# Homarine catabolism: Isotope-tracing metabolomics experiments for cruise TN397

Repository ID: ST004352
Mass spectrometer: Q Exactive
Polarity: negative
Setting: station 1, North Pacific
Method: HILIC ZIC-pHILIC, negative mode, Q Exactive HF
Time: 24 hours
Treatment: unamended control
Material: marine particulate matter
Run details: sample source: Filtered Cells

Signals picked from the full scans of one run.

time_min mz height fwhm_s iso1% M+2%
13.68 108.9364 4.7e4 12 - -
13.69 213.0888 7.5e4 11 - -
13.69 188.0936 6.7e4 17 - -
13.69 132.0387 5.6e4 9 - -
13.69 176.0459 5.5e4 18 - -
13.69 177.0412 5.5e4 19 - -
13.69 239.1054 5.2e4 19 - -
13.69 170.0466 4.5e4 8 - -
13.69 137.0711 4.4e4 13 - -
13.71 191.0933 9.5e4 52 - -
13.71 117.0448 8.5e4 90 - -
13.71 137.0540 7.1e4 28 - -
13.71 165.0408 5.8e4 40 - -
13.71 255.1002 5.6e4 11 - -
13.71 215.0935 4.2e4 7 - -
13.73 214.0810 9.3e4 28 - -
13.73 121.0590 7.1e4 82 - -
13.73 243.0999 6.4e4 29 - -
13.73 199.0620 5.9e4 29 - -
13.74 84.0273 1.5e5 12 - -
13.74 127.0503 1.2e5 20 - -
13.74 176.0572 7.3e4 32 - -
13.74 168.0771 5.6e4 6 - -
13.74 127.0390 4.9e4 8 - -
13.74 109.0508 4.5e4 6 - -
13.76 133.9842 1.3e5 72 - -
13.76 143.0354 9.3e4 8 - -
13.76 149.0348 5.2e4 18 - -
13.76 99.0077 4.9e4 12 - -
13.76 158.0545 4.7e4 12 - -
13.77 228.0697 5.0e4 20 - -
13.77 139.0616 4.6e4 6 - -
13.79 61.0174 3.5e5 8 - -
13.83 92.0130 5.5e4 15 - -
13.83 149.0824 4.9e4 8 - -
13.83 153.0297 4.5e4 17 - -
13.85 139.0504 1.4e5 11 - -
13.85 94.0400 8.4e4 27 - -
13.85 110.0368 5.2e4 22 - -
13.85 167.0568 4.9e4 19 - -
13.86 179.0563 9.0e4 12 - -
13.86 149.0541 8.2e4 27 - -
13.86 80.0242 8.0e4 43 - -
13.86 213.0887 7.8e4 19 - -
13.86 154.0614 6.9e4 19 - -
13.86 169.0513 6.5e4 6 - -
13.86 118.0035 5.8e4 10 - -
13.86 85.0032 5.7e4 22 - -
13.86 96.0444 5.6e4 49 - -
13.86 170.0465 5.2e4 8 - -
13.86 164.0651 5.1e4 15 - -
13.86 172.0703 4.9e4 6 - -
13.86 160.0701 4.7e4 11 - -
13.86 123.0666 4.0e4 8 - -
13.88 76.9902 2.4e5 65 - -
13.88 108.0444 6.0e4 31 - -
13.88 131.0434 5.2e4 69 - -
13.88 96.9837 4.7e4 17 - -
13.88 226.8920 4.4e4 22 - -
13.88 126.0186 4.2e4 10 - -
13.90 148.9610 2.4e5 122 - -
13.90 171.1384 9.3e4 50 - -
13.90 230.1047 5.7e4 16 - -
13.90 125.0710 4.7e4 22 - -
13.90 112.0505 4.5e4 12 - -
13.90 141.0661 4.4e4 11 - -
13.91 143.0705 5.7e4 10 - -
13.91 98.9729 4.6e4 14 - -
13.91 94.9560 4.2e4 6 - -
13.96 180.0773 6.3e4 57 - -
13.96 211.0734 5.2e4 21 - -
13.96 149.9619 5.0e4 9 - -
13.97 132.0387 5.8e4 19 - -
13.99 150.9586 4.8e4 35 - -
14.02 272.9243 5.1e4 16 - -
14.03 207.9532 4.1e4 5 - -
14.05 134.9809 1.6e5 55 - -
14.05 156.9423 7.5e4 55 - -
14.05 157.0113 5.9e4 30 - -
14.05 93.0195 5.3e4 43 - -
14.05 132.0295 4.9e4 8 - -
14.05 180.9574 4.4e4 10 - -
14.05 118.0037 4.4e4 8 - -
14.05 168.0770 4.4e4 16 - -
14.06 61.0174 3.4e5 12 - -
14.06 61.1152 2.5e5 25 - -
14.06 206.9521 1.3e5 59 - -
14.08 188.0937 5.3e4 20 - -
14.08 172.0509 5.1e4 23 - -
14.08 208.9498 4.7e4 6 - -
14.10 68.0243 7.1e4 13 - -
14.10 141.0297 6.0e4 17 - -
14.11 190.9743 1.5e5 60 - -
14.11 135.0383 4.3e4 4 - -
14.13 76.9902 2.4e5 36 - -
14.13 116.0788 4.9e4 17 - -
14.14 122.0349 4.0e5 5 - -
14.14 143.0355 6.7e4 18 - -
14.16 112.9982 1.4e5 38 - -
14.16 61.0270 9.9e4 14 - -
14.16 239.1055 4.3e4 20 - -
14.17 192.9720 7.6e4 88 - -
14.17 256.9468 5.1e4 27 - -
14.19 165.0406 5.4e4 23 - -
14.19 124.0142 4.9e4 12 - -
14.19 143.0704 4.0e4 10 - -
14.20 135.0191 5.4e4 19 - -
14.20 180.9576 4.2e4 11 - -
14.22 75.9934 2.3e5 163 - -
14.22 149.0348 5.6e4 8 - -
14.22 85.0032 4.8e4 19 - -
14.23 114.0186 1.8e5 17 - -
14.23 112.0506 4.5e4 17 - -
14.25 82.9598 5.8e4 59 - -
14.25 123.0302 5.0e4 11 - -
14.25 96.0192 4.9e4 31 - -
14.25 137.0710 4.9e4 6 - -
14.25 113.0234 4.4e4 14 - -
14.25 215.0937 4.0e4 11 - -
14.27 230.1046 6.3e4 18 - -
14.27 203.0569 5.4e4 18 - -
14.27 115.0026 5.1e4 29 - -
14.27 94.9631 4.4e4 19 - -
14.28 188.9539 4.9e4 11 - -
14.30 150.9585 6.7e4 6 - -
14.30 115.0502 6.6e4 17 - -
14.30 162.0301 5.8e4 10 - -
14.30 158.0352 5.8e4 31 - -
14.30 123.0666 5.3e4 31 - -
14.30 213.0883 5.0e4 16 - -
14.30 167.0568 4.9e4 30 - -
14.30 199.0735 4.9e4 12 - -
14.30 137.0540 4.5e4 10 - -
14.30 118.0036 4.5e4 16 - -
14.30 259.0225 4.4e4 14 - -
14.30 117.0911 4.0e4 20 - -
14.30 149.9619 4.0e4 5 - -
14.31 92.0495 1.3e5 40 - -
14.31 237.0892 5.3e4 13 - -
14.31 99.0553 4.4e4 17 - -
14.31 177.0411 4.4e4 22 - -
14.36 168.0409 4.6e4 14 - -
14.39 129.0547 8.9e4 17 - -
14.39 214.0808 8.7e4 15 - -
14.39 157.0114 7.0e4 7 - -
14.39 198.9558 5.1e4 14 - -
14.39 143.0705 4.4e4 7 - -
14.40 172.9762 9.5e4 95 - -
14.40 103.0291 4.9e4 10 - -
14.40 123.9901 4.2e4 7 - -
14.42 61.0273 8.4e4 6 - -
14.42 176.0572 5.9e4 14 - -
14.43 141.0006 8.6e4 66 - -
14.43 93.0276 6.9e4 30 - -
14.43 80.0242 6.6e4 6 - -
14.43 97.9720 5.6e4 27 - -
14.43 223.0458 4.7e4 10 - -
14.43 83.0320 4.5e4 11 - -
14.43 255.0999 4.5e4 13 - -
14.45 66.0166 6.8e4 8 - -
14.45 149.0541 6.0e4 27 - -
14.45 124.0587 5.1e4 8 - -
14.47 213.0891 7.0e4 21 - -
14.47 147.0556 5.7e4 22 - -
14.47 115.0138 5.5e4 21 - -
14.47 162.0300 5.1e4 7 - -
14.47 93.0192 4.9e4 18 - -
14.47 241.0843 4.6e4 10 - -
14.47 122.0238 4.0e4 13 - -
14.48 96.0444 6.4e4 24 - -
14.50 194.9054 4.0e4 4 - -
14.51 170.0465 4.8e4 7 - -
14.51 178.0726 4.2e4 7 - -
14.53 214.0808 1.0e5 7 - -
14.62 186.0779 3.6e5 16 - -
14.63 97.0295 3.8e5 8 - -
14.66 226.8889 4.1e5 9 - -
14.68 87.0076 3.0e5 10 - -
14.69 81.9519 4.0e5 8 - -
14.82 89.0233 3.5e5 14 - -
14.86 249.9767 3.7e5 31 - -
14.89 121.0285 3.3e5 126 - -
14.96 232.8743 3.9e5 15 - -
14.97 101.0597 3.5e5 234 - -
14.97 61.0270 2.0e5 11 - -
14.99 92.0494 1.3e5 84 - -
15.00 101.0233 2.0e5 32 - -
15.00 138.0187 1.6e5 9 - -
15.03 157.0512 2.7e5 6 - -
15.03 162.0665 2.1e5 8 - -
15.03 96.0556 2.1e5 5 - -
15.03 186.0779 1.6e5 16 - -
15.03 121.0397 1.6e5 9 - -
15.03 146.0715 1.5e5 10 - -
15.03 63.9994 1.1e5 13 - -
15.03 137.0347 9.3e4 15 - -
15.05 138.9368 2.9e5 20 - -
15.05 283.2643 1.2e5 11 - -
15.07 61.0274 1.2e5 7 - -
15.07 128.0343 8.5e4 16 - -
15.10 171.0669 2.5e5 17 - -
15.10 96.9416 1.3e5 5 - -
15.11 61.1152 3.0e5 9 - -
15.11 71.0127 1.1e5 9 - -
15.13 228.0696 6.6e4 5 - -
15.13 176.9321 6.3e4 21 - -
15.13 143.0704 4.8e4 32 - -
15.16 249.9703 8.6e4 16 - -
15.16 112.0393 6.7e4 11 - -
15.16 205.1594 5.9e4 84 - -
15.16 238.8787 4.3e4 27 - -
15.16 226.8883 4.3e4 9 - -
15.18 121.0509 3.2e5 10 - -
15.18 107.0240 2.8e5 6 - -
15.18 150.0664 2.5e5 7 - -
15.18 138.0664 2.0e5 16 - -
15.18 175.0619 1.6e5 6 - -
15.18 189.0777 1.2e5 9 - -
15.18 94.0287 1.1e5 41 - -
15.18 113.0345 1.0e5 12 - -
15.18 135.0554 8.4e4 9 - -
15.18 138.0299 7.6e4 13 - -
15.18 166.0616 7.0e4 8 - -
15.18 202.0731 6.6e4 6 - -
15.18 132.0193 4.5e4 4 - -
15.19 110.0349 3.6e5 6 - -
15.19 122.0349 3.6e5 16 - -
15.19 124.0506 3.2e5 8 - -
15.19 163.0618 3.0e5 7 - -
15.19 123.0554 2.9e5 7 - -
15.19 65.9974 2.8e5 5 - -
15.19 76.9868 2.7e5 6 - -
15.19 108.0192 2.5e5 6 - -
15.19 69.0082 1.8e5 15 - -
15.19 152.0457 1.4e5 6 - -
15.19 191.0192 1.2e5 16 - -
15.19 84.0191 1.2e5 13 - -
15.19 134.0714 1.1e5 6 - -
15.19 140.0456 9.8e4 9 - -
15.19 177.0775 9.8e4 6 - -
15.19 161.0461 9.6e4 14 - -
15.19 76.0028 9.1e4 8 - -
15.19 104.0243 8.8e4 12 - -
15.19 120.0192 8.7e4 9 - -
15.19 110.0430 8.1e4 7 - -
15.19 139.0504 8.1e4 6 - -
15.19 216.0888 7.7e4 5 - -
15.19 160.0508 7.6e4 6 - -
15.19 164.0458 7.5e4 6 - -
15.19 98.0348 7.1e4 6 - -
15.19 72.9919 6.9e4 12 - -
15.19 336.8340 6.4e4 11 - -
15.19 193.0726 6.3e4 5 - -
15.19 96.0079 6.2e4 12 - -
15.19 178.0615 6.1e4 5 - -
15.19 92.0324 6.0e4 5 - -
15.21 128.9670 6.1e4 11 - -
15.22 149.0460 1.5e5 17 - -
15.22 190.0729 6.2e4 5 - -
15.25 61.0018 2.0e5 5 - -
15.25 112.0141 4.9e4 29 - -
15.25 256.8770 4.7e4 27 - -
15.33 94.0368 4.2e4 58 - -
15.35 61.1152 1.8e5 8 - -
15.35 61.9982 8.6e4 9 - -
15.35 92.0324 7.5e4 24 - -
15.37 145.0511 3.7e5 5 - -
15.37 148.0508 3.7e5 6 - -
15.37 136.0507 3.6e5 11 - -
15.37 105.0447 3.3e5 4 - -
15.37 120.0557 3.1e5 9 - -
15.37 134.0350 2.6e5 6 - -
15.37 130.0401 2.6e5 4 - -
15.37 163.0618 2.5e5 6 - -
15.37 133.0510 2.4e5 4 - -
15.37 121.0509 2.3e5 6 - -
15.37 110.0349 2.3e5 24 - -
15.37 90.0086 2.3e5 5 - -
15.37 157.0512 2.3e5 5 - -
15.37 122.0349 2.2e5 6 - -
15.37 93.0083 1.8e5 7 - -
15.37 147.0667 1.5e5 4 - -
15.37 121.0397 1.5e5 7 - -
15.37 144.0558 1.1e5 7 - -
15.37 177.0775 9.6e4 6 - -
15.37 139.0504 8.4e4 7 - -
15.37 202.0731 7.1e4 8 - -
15.37 119.0604 5.3e4 22 - -
15.37 150.0301 4.9e4 20 - -
15.38 131.0354 3.5e5 4 - -
15.38 76.9868 2.4e5 9 - -
15.38 172.0622 1.1e5 7 - -
15.38 216.0888 6.2e4 20 - -
15.40 96.9086 8.2e4 7 - -
15.40 61.9695 4.4e4 9 - -
15.41 211.9120 5.3e4 9 - -
15.41 212.2353 4.1e4 8 - -
15.43 61.1151 1.9e5 9 - -
15.43 184.0622 6.5e4 18 - -
15.43 161.0826 5.0e4 6 - -
15.46 61.0269 7.4e4 14 - -
15.48 115.0026 4.5e4 39 - -
15.49 97.9720 5.1e4 68 - -
15.49 226.8854 4.1e4 15 - -
15.51 122.0348 3.3e5 11 - -
15.51 135.0667 4.9e4 22 - -
15.54 110.0237 5.3e4 7 - -
15.54 237.1243 4.6e4 42 - -
15.57 187.0620 1.1e5 13 - -
15.57 123.0190 9.1e4 10 - -
15.57 173.0462 8.9e4 11 - -
15.57 133.0591 7.7e4 7 - -
15.57 165.0775 6.6e4 11 - -
15.57 94.0035 6.4e4 24 - -
15.57 161.0825 6.2e4 11 - -
15.57 135.0302 6.1e4 20 - -
15.57 185.0826 6.1e4 9 - -
15.57 162.0778 5.6e4 13 - -
15.57 132.0194 4.7e4 10 - -
15.59 61.1153 1.9e5 19 - -
15.59 112.9845 4.2e4 13 - -
15.59 165.0403 4.1e4 22 - -
15.60 210.9079 7.2e4 31 - -
15.64 105.0447 3.6e5 15 - -
15.64 163.0618 3.0e5 11 - -
15.64 133.0510 2.9e5 4 - -
15.64 121.0509 2.9e5 5 - -
15.64 122.0349 2.8e5 5 - -
15.64 90.0086 2.7e5 11 - -
15.64 118.0400 2.5e5 11 - -
15.64 171.0669 2.3e5 5 - -
15.64 147.0668 1.7e5 13 - -
15.64 119.0240 1.1e5 12 - -
15.64 125.0346 1.1e5 25 - -
15.64 202.0731 8.9e4 11 - -
15.64 160.0508 8.9e4 13 - -
15.64 198.0782 7.5e4 12 - -
15.64 174.0666 6.9e4 10 - -
15.64 84.0273 5.9e4 12 - -
15.64 166.0615 5.9e4 12 - -
15.64 95.0603 5.7e4 9 - -
15.64 203.0933 4.8e4 9 - -
15.64 210.0783 4.6e4 11 - -
15.65 108.0192 1.8e5 15 - -
15.65 76.9868 1.3e5 6 - -
15.65 61.0270 9.1e4 14 - -
15.65 151.0617 4.0e4 11 - -
15.67 194.9304 9.2e4 25 - -
15.67 240.8709 7.1e4 28 - -
15.67 196.9277 4.0e4 8 - -
15.69 214.0810 8.9e4 15 - -
15.72 61.0015 2.1e5 5 - -
15.73 175.0242 6.6e4 10 - -
15.73 117.0911 4.5e4 15 - -
15.77 213.0740 1.0e5 11 - -
15.77 199.1700 4.0e4 50 - -
15.78 166.0536 1.5e5 178 - -
15.78 92.9588 8.0e4 55 - -
15.78 252.9211 6.6e4 9 - -
15.78 237.8710 4.4e4 25 - -
15.80 61.0006 4.1e5 25 - -
15.80 145.0512 2.7e5 4 - -
15.80 136.0507 2.6e5 4 - -
15.80 134.0350 2.4e5 4 - -
15.80 163.0618 2.3e5 4 - -
15.80 131.0354 2.2e5 3 - -
15.80 121.0509 2.2e5 4 - -
15.80 122.0350 2.2e5 4 - -
15.80 133.0510 2.0e5 4 - -
15.80 130.0400 1.9e5 4 - -
15.80 107.0240 1.9e5 4 - -
15.80 90.0087 1.7e5 5 - -
15.80 150.0665 1.6e5 4 - -
15.80 93.0083 1.6e5 4 - -
15.80 123.0554 1.5e5 6 - -
15.80 159.0668 1.4e5 7 - -
15.80 175.0619 1.1e5 6 - -
15.80 214.0812 9.5e4 5 - -
15.80 61.0270 9.1e4 5 - -
15.80 84.0192 8.3e4 5 - -
15.80 61.0060 6.8e4 11 - -
15.80 110.0237 4.1e4 18 - -
15.87 214.0794 6.2e4 14 - -
15.91 136.0507 2.1e5 5 - -
15.91 145.0511 2.0e5 14 - -
15.91 66.0085 1.9e5 8 - -
15.91 131.0354 1.4e5 8 - -
15.91 163.0618 1.3e5 7 - -
15.91 138.0663 9.5e4 6 - -
15.91 171.0668 9.4e4 16 - -
15.91 65.9974 7.0e4 6 - -
15.91 186.0778 6.1e4 9 - -
15.91 116.0788 4.6e4 53 - -
15.93 68.0129 2.8e5 7 - -
15.93 122.0349 1.3e5 6 - -
15.93 121.0509 1.2e5 7 - -
15.93 93.0083 9.1e4 5 - -
15.93 67.0289 5.8e4 9 - -
15.94 234.8721 4.5e4 13 - -
15.94 61.0074 4.5e4 11 - -
